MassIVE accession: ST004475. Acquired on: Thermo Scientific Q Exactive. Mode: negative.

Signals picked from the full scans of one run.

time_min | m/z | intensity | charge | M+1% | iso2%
9.81 | 263.475 | 8.6e4 | 2 | 18 | -
9.81 | 625.947 | 8.2e4 | - | - | -
9.81 | 723.924 | 3.3e4 | - | - | -
9.82 | 312.464 | 3.7e4 | - | - | -
9.85 | 273.002 | 2.0e5 | - | - | -
9.85 | 434.864 | 5.5e4 | - | - | -
9.85 | 370.979 | 4.5e4 | - | - | -
9.86 | 254.913 | 3.0e5 | - | - | -
9.87 | 402.011 | 6.7e4 | - | - | -
9.88 | 135.051 | 3.3e4 | - | - | -
9.88 | 314.880 | 3.0e4 | - | - | -
9.89 | 164.021 | 4.9e4 | - | - | -
9.89 | 105.955 | 3.4e4 | - | - | -
9.91 | 378.886 | 2.9e4 | - | - | -
9.92 | 156.999 | 7.5e4 | - | - | -
9.93 | 337.040 | 3.1e4 | - | - | -
9.95 | 141.070 | 1.8e5 | - | - | -
9.95 | 336.887 | 9.2e4 | - | - | -
9.95 | 83.049 | 4.3e4 | - | - | -
9.98 | 96.939 | 3.2e5 | - | - | -
9.98 | 140.964 | 1.7e5 | - | - | -
9.98 | 78.937 | 1.2e5 | - | - | -
10.00 | 95.976 | 3.9e4 | - | - | -
10.04 | 140.963 | 1.8e5 | - | - | -
10.04 | 156.999 | 8.9e4 | - | - | -
10.05 | 294.993 | 1.3e5 | - | - | -
10.07 | 105.955 | 4.0e4 | - | - | -
10.07 | 191.106 | 2.8e4 | - | - | -
10.08 | 161.082 | 3.2e4 | - | - | -
10.09 | 141.071 | 1.8e5 | - | - | -
10.09 | 78.981 | 1.1e5 | - | - | -
10.09 | 83.049 | 4.1e4 | - | - | -
10.09 | 293.997 | 3.3e4 | - | - | -
10.10 | 97.000 | 2.9e5 | - | - | -
10.11 | 111.009 | 2.9e5 | 1 | 7 | -
10.11 | 97.000 | 2.4e5 | - | - | -
10.13 | 252.924 | 4.2e4 | - | - | -
10.14 | 169.046 | 1.1e5 | - | - | -
10.14 | 78.981 | 9.0e4 | - | - | -
10.14 | 442.017 | 5.8e4 | - | - | -
10.14 | 362.039 | 4.8e4 | - | - | -
10.14 | 399.994 | 4.4e4 | - | - | -
10.15 | 378.013 | 7.8e4 | - | - | -
10.15 | 475.989 | 4.3e4 | - | - | -
10.15 | 259.022 | 3.9e4 | - | - | -
10.16 | 190.935 | 3.5e4 | - | - | -
10.16 | 497.971 | 3.1e4 | - | - | -
10.18 | 106.041 | 1.1e5 | - | - | -
10.18 | 127.997 | 7.4e4 | - | - | -
10.18 | 86.025 | 5.3e4 | - | - | -
10.18 | 83.001 | 4.8e4 | - | - | -
10.18 | 120.987 | 3.3e4 | - | - | -
10.19 | 140.963 | 1.9e5 | - | - | -
10.19 | 156.999 | 7.4e4 | - | - | -
10.19 | 236.953 | 3.3e4 | - | - | -
10.20 | 122.985 | 1.4e5 | - | - | -
10.20 | 195.906 | 5.9e4 | - | - | -
10.21 | 141.071 | 1.3e5 | - | - | -
10.21 | 241.959 | 3.7e4 | - | - | -
10.21 | 83.050 | 3.0e4 | - | - | -
10.22 | 234.914 | 2.8e4 | - | - | -
10.23 | 136.863 | 2.8e4 | - | - | -
10.24 | 78.981 | 8.1e4 | - | - | -
10.24 | 242.200 | 3.2e4 | - | - | -
10.25 | 402.995 | 9.2e4 | - | - | -
10.25 | 324.083 | 4.6e4 | - | - | -
10.25 | 105.955 | 4.0e4 | - | - | -
10.26 | 482.961 | 2.5e5 | 1 | 11 | -
10.26 | 132.086 | 4.6e4 | - | - | -
10.27 | 240.977 | 3.4e4 | - | - | -
10.28 | 141.070 | 1.8e5 | - | - | -
10.28 | 83.049 | 4.3e4 | - | - | -
10.28 | 242.202 | 3.2e4 | - | - | -
10.31 | 97.000 | 2.2e5 | - | - | -
10.31 | 179.038 | 2.0e5 | - | - | -
10.33 | 156.999 | 7.8e4 | - | - | -
10.35 | 141.071 | 1.8e5 | - | - | -
10.35 | 105.955 | 4.1e4 | - | - | -
10.35 | 136.863 | 3.5e4 | - | - | -
10.37 | 173.104 | 3.1e5 | - | - | -
10.38 | 140.963 | 1.9e5 | - | - | -
10.38 | 189.040 | 3.3e4 | - | - | -
10.40 | 97.000 | 1.8e5 | - | - | -
10.40 | 78.981 | 6.5e4 | - | - | -
10.42 | 96.939 | 1.6e5 | - | - | -
10.42 | 78.937 | 5.8e4 | - | - | -
10.42 | 83.001 | 3.9e4 | - | - | -
10.43 | 156.999 | 7.7e4 | - | - | -
10.44 | 140.963 | 1.9e5 | - | - | -
10.44 | 652.171 | 3.9e4 | - | - | -
10.48 | 96.960 | 2.4e5 | - | - | -
10.55 | 132.868 | 1.5e5 | - | - | -
10.55 | 134.866 | 6.1e4 | - | - | -
10.56 | 669.060 | 1.2e5 | - | - | -
10.56 | 334.026 | 9.0e4 | 2 | 28 | -
10.58 | 105.955 | 4.5e4 | - | - | -
10.58 | 333.531 | 3.6e4 | - | - | -
10.60 | 667.064 | 2.4e5 | 1 | 23 | -
10.60 | 333.029 | 2.1e5 | - | - | -
10.60 | 633.127 | 6.7e4 | 1 | 25 | -
